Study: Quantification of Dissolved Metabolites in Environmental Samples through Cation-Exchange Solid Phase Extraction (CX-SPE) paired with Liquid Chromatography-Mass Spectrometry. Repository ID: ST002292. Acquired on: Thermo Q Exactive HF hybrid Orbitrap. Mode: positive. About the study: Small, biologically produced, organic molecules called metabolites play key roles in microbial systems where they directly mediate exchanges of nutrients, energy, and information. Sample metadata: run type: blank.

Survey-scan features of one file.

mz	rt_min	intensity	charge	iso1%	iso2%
118.123	7.06	1.2e5	-	-	-
111.092	7.18	4.4e5	-	-	-
87.092	7.18	4.3e5	-	-	-
98.072	7.18	3.9e5	-	-	-
113.108	7.18	1.3e5	-	-	-
140.082	7.18	1.1e5	-	-	-
60.058	7.23	3.3e5	-	-	-
127.073	7.25	6.1e5	1	3	-
100.076	7.37	2.2e5	-	-	-
60.058	7.40	3.6e5	-	-	-
114.092	7.45	2.1e5	-	-	-
60.058	7.46	4.2e5	-	-	-
213.094	7.49	1.6e5	-	-	-
656.254	7.51	1.5e5	1	39	-
214.100	7.52	3.2e5	-	-	-
340.084	7.52	1.9e5	-	-	-
128.071	7.52	1.2e5	-	-	-
60.045	7.60	6.7e5	-	-	-
165.988	7.60	1.2e5	-	-	-
181.012	7.62	8.7e7	1	3	-
102.092	7.62	2.2e5	-	-	-
119.992	7.62	1.9e5	-	-	-
180.008	7.63	1.5e6	-	-	-
239.065	7.63	1.2e6	1	8	-
213.124	7.63	5.5e5	1	14	-
140.034	7.63	1.5e5	-	-	-
212.095	7.65	3.8e7	1	7	-
60.058	7.68	3.9e5	-	-	-
578.275	7.70	1.3e5	-	-	-
118.087	7.79	1.2e6	-	-	-
85.077	7.81	1.5e5	-	-	-
230.048	7.82	2.4e5	1	10	-
100.113	7.84	1.7e5	-	-	-
128.954	7.87	1.9e5	-	-	-
139.050	8.14	1.6e5	-	-	-
60.058	8.15	3.6e5	-	-	-
91.030	8.17	2.2e5	-	-	-
213.094	8.18	1.5e5	-	-	-
60.045	8.25	6.8e5	-	-	-
139.050	8.26	2.8e5	1	8	-
138.055	8.28	1.6e5	-	-	-
60.058	8.29	3.8e5	-	-	-
197.040	8.40	2.0e5	-	-	-
199.038	8.40	1.9e5	-	-	-
87.092	8.43	2.4e7	-	-	-
111.092	8.43	1.2e7	-	-	-
73.077	8.43	1.1e7	-	-	-
101.071	8.43	8.6e6	-	-	-
97.077	8.43	6.5e6	-	-	-
112.087	8.43	6.1e6	1	5	-
85.077	8.43	5.0e6	-	-	-
181.012	8.43	4.7e6	-	-	-
98.072	8.43	4.1e6	-	-	-
113.108	8.43	3.4e6	-	-	-
83.061	8.43	3.2e6	1	5	-
124.087	8.43	2.7e6	1	6	-
126.103	8.43	1.9e6	1	6	-
99.092	8.43	1.8e6	-	-	-
129.103	8.43	1.8e6	-	-	-
115.087	8.43	1.2e6	-	-	-
154.098	8.43	1.1e6	-	-	-
127.087	8.43	1.0e6	-	-	-
103.087	8.43	9.9e5	-	-	-
122.072	8.43	9.4e5	-	-	-
102.067	8.43	9.0e5	-	-	-
138.103	8.43	7.0e5	-	-	-
100.087	8.43	6.5e5	-	-	-
113.071	8.43	6.3e5	-	-	-
139.098	8.43	5.5e5	-	-	-
145.097	8.43	5.3e5	-	-	-
125.108	8.43	5.3e5	-	-	-
140.118	8.43	5.2e5	-	-	-
117.103	8.43	5.2e5	-	-	-
89.072	8.43	5.0e5	-	-	-
142.098	8.43	5.0e5	-	-	-
84.056	8.43	4.9e5	-	-	-
152.118	8.43	4.2e5	-	-	-
128.082	8.43	4.1e5	-	-	-
131.082	8.43	4.0e5	-	-	-
99.056	8.43	4.0e5	-	-	-
167.093	8.43	3.9e5	-	-	-
70.066	8.43	3.9e5	-	-	-
166.098	8.43	3.8e5	-	-	-
75.056	8.43	3.6e5	-	-	-
141.102	8.43	3.6e5	-	-	-
143.118	8.43	3.4e5	-	-	-
86.061	8.43	3.3e5	-	-	-
170.129	8.43	3.3e5	-	-	-
117.066	8.43	3.2e5	-	-	-
195.124	8.43	3.1e5	-	-	-
202.109	8.43	2.9e5	-	-	-
152.082	8.43	2.8e5	-	-	-
88.076	8.43	2.8e5	-	-	-
156.077	8.43	2.6e5	-	-	-
71.061	8.43	2.6e5	-	-	-
172.108	8.43	2.5e5	-	-	-
139.123	8.43	2.4e5	-	-	-
184.108	8.43	2.4e5	-	-	-
141.114	8.43	2.4e5	-	-	-
123.092	8.43	2.2e5	-	-	-
81.045	8.43	2.1e5	-	-	-
153.102	8.43	2.0e5	-	-	-
157.097	8.43	2.0e5	-	-	-
198.124	8.43	1.8e5	-	-	-
144.077	8.43	1.6e5	-	-	-
69.045	8.43	1.6e5	-	-	-
178.098	8.43	1.5e5	-	-	-
381.110	8.43	1.5e5	-	-	-
75.101	8.43	1.3e5	-	-	-
141.066	8.43	1.3e5	-	-	-
160.108	8.43	1.2e5	-	-	-
230.140	8.43	1.2e5	-	-	-
132.102	8.43	1.2e5	-	-	-
186.124	8.45	1.8e6	1	9	-
110.072	8.45	1.4e6	-	-	-
140.082	8.45	1.1e6	-	-	-
109.076	8.45	8.1e5	1	7	-
136.087	8.45	8.1e5	-	-	-
151.098	8.45	7.9e5	-	-	-
150.103	8.45	6.6e5	-	-	-
163.098	8.45	6.3e5	-	-	-
165.114	8.45	5.7e5	-	-	-
168.113	8.45	5.6e5	-	-	-
125.082	8.45	5.2e5	-	-	-
125.071	8.45	4.7e5	-	-	-
149.082	8.45	4.3e5	-	-	-
126.066	8.45	4.2e5	-	-	-
178.109	8.45	4.0e5	-	-	-
190.109	8.45	3.8e5	-	-	-
175.098	8.45	3.2e5	-	-	-
148.087	8.45	3.1e5	-	-	-
139.087	8.45	3.0e5	-	-	-
114.067	8.45	2.5e5	-	-	-
207.124	8.45	2.3e5	-	-	-
182.129	8.45	2.3e5	-	-	-
138.066	8.45	2.2e5	-	-	-
96.045	8.45	2.1e5	-	-	-
231.134	8.45	1.9e5	-	-	-
108.056	8.45	1.9e5	-	-	-
134.072	8.45	1.8e5	-	-	-
176.093	8.45	1.8e5	-	-	-
232.120	8.45	1.8e5	-	-	-
204.125	8.45	1.7e5	-	-	-
153.077	8.45	1.7e5	-	-	-
143.082	8.45	1.7e5	-	-	-
189.114	8.45	1.7e5	-	-	-
216.125	8.45	1.6e5	-	-	-
164.082	8.45	1.4e5	-	-	-
162.103	8.45	1.3e5	-	-	-
96.056	8.45	1.2e5	-	-	-
168.069	8.45	1.2e5	-	-	-
246.135	8.45	1.2e5	-	-	-
226.123	8.45	1.2e5	-	-	-
229.120	8.45	1.1e5	-	-	-
446.169	8.60	3.6e5	-	-	-
461.139	8.68	1.4e5	-	-	-
445.165	8.74	2.3e6	-	-	-
100.076	8.74	2.1e5	-	-	-
270.149	8.76	1.8e6	-	-	-
130.159	8.76	2.0e5	-	-	-
447.160	8.76	1.8e5	-	-	-
102.092	8.78	2.2e5	-	-	-
122.082	8.84	1.5e6	1	5	-
129.103	8.85	1.8e5	-	-	-
333.169	8.85	1.5e5	-	-	-
95.025	8.87	1.6e5	-	-	-
271.152	8.95	1.8e5	-	-	-
129.066	8.95	1.4e5	-	-	-
62.061	8.97	3.0e5	-	-	-
88.076	9.00	1.9e5	-	-	-
128.954	9.03	2.6e5	-	-	-
109.076	9.07	1.7e5	1	11	-
236.073	9.11	3.3e5	-	-	-
339.621	9.12	2.4e5	-	-	-
60.058	9.14	4.5e5	-	-	-
224.128	9.20	3.4e5	1	14	-
104.071	9.26	9.7e5	1	5	-
117.114	9.26	5.3e5	1	5	-
292.036	9.26	2.7e5	1	9	36
503.124	9.26	1.9e5	1	39	-
80.949	9.26	1.3e5	-	-	-
155.087	9.26	1.2e5	-	-	-
153.090	9.31	3.5e5	1	4	-
116.071	9.31	2.2e5	-	-	-
91.030	9.36	2.1e5	-	-	-
194.118	9.37	1.1e6	1	12	-
60.058	9.40	4.5e5	-	-	-
234.077	9.45	6.9e6	1	8	-
250.051	9.47	8.8e5	-	-	-
102.092	9.48	2.1e5	-	-	-
212.033	9.50	1.6e5	-	-	-
60.058	9.51	4.5e5	-	-	-
91.030	9.54	1.9e5	-	-	-
100.076	9.58	1.8e5	-	-	-
130.123	9.64	2.1e5	1	8	-
60.058	9.65	4.5e5	-	-	-
106.087	9.65	1.7e5	-	-	-
62.983	9.72	2.0e5	-	-	-
106.087	9.72	1.4e5	-	-	-
60.058	9.80	4.9e5	-	-	-
473.265	9.84	3.9e5	1	25	-
87.092	9.86	6.6e6	-	-	-
73.077	9.86	3.2e6	-	-	-
111.092	9.86	3.1e6	-	-	-
112.087	9.86	2.2e6	1	5	-
97.077	9.86	2.0e6	1	4	3
101.071	9.86	1.7e6	-	-	-
113.108	9.86	1.3e6	-	-	-
98.072	9.86	1.2e6	1	5	-
85.077	9.86	1.2e6	-	-	-
99.092	9.86	6.6e5	-	-	-
126.103	9.86	6.1e5	-	-	-
110.072	9.86	4.8e5	1	5	-
109.077	9.86	4.3e5	-	-	-
129.103	9.86	4.2e5	-	-	-
103.087	9.86	3.6e5	-	-	-
115.087	9.86	3.6e5	-	-	-
140.082	9.86	3.3e5	-	-	-
130.098	9.86	3.2e5	-	-	-
154.098	9.86	3.1e5	-	-	-
125.082	9.86	3.0e5	-	-	-
136.087	9.86	2.8e5	-	-	-
127.087	9.86	2.7e5	-	-	-
138.103	9.86	2.6e5	-	-	-
122.072	9.86	2.6e5	-	-	-
113.071	9.86	2.4e5	-	-	-
165.114	9.86	2.3e5	-	-	-
101.108	9.86	2.2e5	-	-	-
140.118	9.86	2.1e5	-	-	-
168.113	9.86	2.1e5	-	-	-
100.087	9.86	2.0e5	-	-	-
150.103	9.86	1.9e5	-	-	-
163.098	9.86	1.9e5	-	-	-
89.072	9.86	1.8e5	-	-	-
125.108	9.86	1.7e5	-	-	-
139.098	9.86	1.7e5	-	-	-
152.118	9.86	1.6e5	-	-	-
142.098	9.86	1.5e5	-	-	-
145.097	9.86	1.5e5	-	-	-
84.056	9.86	1.4e5	-	-	-
99.067	9.86	1.4e5	-	-	-
117.066	9.86	1.4e5	-	-	-
166.098	9.86	1.4e5	-	-	-
143.118	9.86	1.4e5	-	-	-
117.103	9.86	1.3e5	-	-	-
149.082	9.86	1.3e5	-	-	-
141.102	9.86	1.2e5	-	-	-
148.087	9.86	1.1e5	-	-	-
114.067	9.86	1.1e5	-	-	-
181.012	9.87	7.3e5	-	-	-
102.067	9.87	2.7e5	-	-	-
137.082	9.87	2.6e5	-	-	-
151.098	9.87	2.4e5	-	-	-
169.109	9.87	2.0e5	-	-	-
126.067	9.87	1.7e5	-	-	-
123.067	9.87	1.5e5	-	-	-
181.109	9.87	1.5e5	-	-	-
128.082	9.87	1.4e5	-	-	-
190.109	9.87	1.4e5	-	-	-
131.082	9.87	1.4e5	-	-	-
179.093	9.87	1.2e5	-	-	-
193.109	9.87	1.2e5	-	-	-
167.093	9.87	1.1e5	-	-	-
86.061	9.89	1.5e5	-	-	-
70.066	9.89	1.5e5	-	-	-
89.035	9.92	1.6e5	-	-	-
60.045	9.97	9.7e5	-	-	-
100.076	10.00	1.9e5	-	-	-
405.200	10.01	1.5e5	-	-	-
102.092	10.03	2.2e5	-	-	-
98.072	10.11	3.4e5	-	-	-
87.092	10.14	1.1e6	1	4	-
73.077	10.14	7.5e5	1	4	-
111.092	10.14	4.7e5	-	-	-
101.071	10.14	4.1e5	1	5	-
85.077	10.14	2.7e5	-	-	-
113.108	10.14	1.7e5	-	-	-
99.092	10.16	1.2e5	-	-	-
60.058	10.19	5.1e5	-	-	-
130.047	10.19	1.7e5	-	-	-
60.058	10.30	4.5e5	-	-	-
109.076	10.30	1.5e5	-	-	-
60.045	10.31	1.0e6	-	-	-
130.047	10.36	8.3e5	1	2	5
60.045	10.39	9.1e5	-	-	-
97.077	10.47	3.2e5	-	-	-
60.045	10.53	1.0e6	-	-	-
60.058	10.53	4.8e5	-	-	-
60.058	10.68	5.0e5	-	-	-
60.045	10.83	9.9e5	-	-	-
90.056	10.90	1.3e5	-	-	-
60.058	11.01	5.1e5	-	-	-
60.058	11.25	4.4e5	-	-	-
60.058	11.38	4.9e5	-	-	-
353.056	11.41	1.8e6	1	12	2
375.038	11.41	3.2e5	1	12	-
91.030	11.41	1.8e5	-	-	-
73.077	11.46	5.8e5	1	3	-
87.092	11.48	8.8e5	1	4	-
111.092	11.48	4.0e5	1	6	-
97.077	11.48	3.2e5	1	5	-
109.077	11.48	1.7e5	-	-	-
113.108	11.48	1.4e5	-	-	-
62.061	11.51	3.6e5	-	-	-
60.058	11.53	5.0e5	-	-	-
64.017	11.62	1.4e5	-	-	-
87.092	11.72	6.4e5	-	-	-
111.092	11.72	3.3e5	-	-	-
181.012	11.72	1.3e5	-	-	-
100.076	11.73	2.1e5	-	-	-
90.056	11.75	1.1e5	-	-	-
87.056	11.88	1.7e5	-	-	-
87.092	12.04	6.4e5	1	5	-
111.092	12.04	3.4e5	-	-	-
278.904	12.11	1.2e5	-	-	-
60.058	12.14	5.1e5	-	-	-
87.092	12.19	4.2e5	-	-	-
179.035	12.27	1.5e5	-	-	-
60.058	12.37	4.7e5	-	-	-
60.058	12.48	4.3e5	-	-	-
60.058	12.58	4.7e5	-	-	-
377.146	12.66	1.3e6	-	-	-
372.191	12.66	8.9e5	-	-	-
399.128	12.66	2.0e5	-	-	-
376.143	12.66	1.7e5	-	-	-
371.187	12.68	1.2e5	-	-	-
87.056	12.74	1.6e5	-	-	-
228.998	12.81	1.4e5	-	-	-
189.005	12.82	3.8e5	1	4	-
167.023	12.82	2.3e5	-	-	-
216.995	12.82	1.5e5	-	-	-
173.031	12.84	2.5e5	-	-	-
87.092	13.13	6.9e5	-	-	-
111.092	13.13	2.6e5	-	-	-
113.108	13.13	1.3e5	-	-	-
60.058	13.51	4.5e5	-	-	-
87.092	13.57	5.6e5	-	-	-
62.061	13.61	2.7e5	-	-	-
128.954	13.90	2.4e6	1	1	-
234.918	13.90	2.8e5	-	-	-
168.946	13.92	2.1e5	-	-	-
274.911	13.92	1.4e5	-	-	-
62.983	14.00	3.6e5	-	-	-
144.928	14.14	2.5e5	-	-	-
60.058	14.17	4.9e5	-	-	-
87.092	14.23	7.2e5	-	-	-
91.030	14.30	1.3e5	-	-	-
60.058	14.35	5.0e5	-	-	-
308.940	14.38	1.3e5	1	8	-
319.108	14.40	5.7e5	1	13	4
246.965	14.40	5.6e5	1	8	4
287.992	14.40	2.3e5	1	10	-
268.947	14.40	2.1e5	1	8	-
470.941	14.40	1.5e5	1	18	-
87.092	14.45	7.8e5	-	-	-
156.949	14.65	1.5e5	-	-	-
60.058	14.70	4.5e5	-	-	-
87.092	14.71	2.8e5	-	-	-
204.913	14.75	1.8e5	-	-	-
62.061	14.78	3.0e5	-	-	-
306.852	14.83	1.2e5	-	-	-
404.820	14.84	1.2e5	-	-	-
60.058	14.88	5.8e5	-	-	-
61.049	14.92	1.4e5	-	-	-
257.092	14.92	1.1e5	-	-	-
215.081	14.95	1.7e6	-	-	-
257.933	14.95	1.6e5	-	-	-
142.939	14.97	8.5e5	-	-	-
137.983	14.97	2.3e5	-	-	-
220.916	14.97	1.2e5	-	-	-
183.965	14.97	1.2e5	-	-	-
133.028	14.97	1.2e5	-	-	-
91.030	14.99	1.4e5	-	-	-
60.058	15.00	5.8e5	-	-	-
60.065	15.02	1.9e6	-	-	-
270.149	15.04	2.0e6	1	10	1
262.888	15.04	8.3e5	-	-	-
382.838	15.04	3.0e5	-	-	-
502.787	15.04	1.2e5	-	-	-
164.921	15.10	9.3e5	-	-	-
284.870	15.10	2.4e5	-	-	-
354.027	15.10	1.5e5	-	-	-
306.852	15.10	1.4e5	-	-	-
204.913	15.17	2.6e5	-	-	-
62.061	15.25	2.6e5	-	-	-
87.092	15.27	1.5e5	-	-	-
60.058	15.36	5.1e5	-	-	-
60.058	15.49	5.4e5	-	-	-
87.092	15.56	2.4e5	-	-	-
60.058	15.76	5.4e5	-	-	-
60.058	15.92	5.7e5	-	-	-
87.092	17.60	9.2e5	-	-	-
73.077	17.60	5.7e5	1	4	-
156.991	17.60	1.9e5	-	-	-
111.092	17.60	1.7e5	-	-	-
62.061	17.63	1.4e5	-	-	-
60.058	18.78	6.0e5	-	-	-
62.061	19.37	1.4e5	-	-	-
60.058	19.57	6.2e5	-	-	-
144.928	20.91	2.3e5	-	-	-
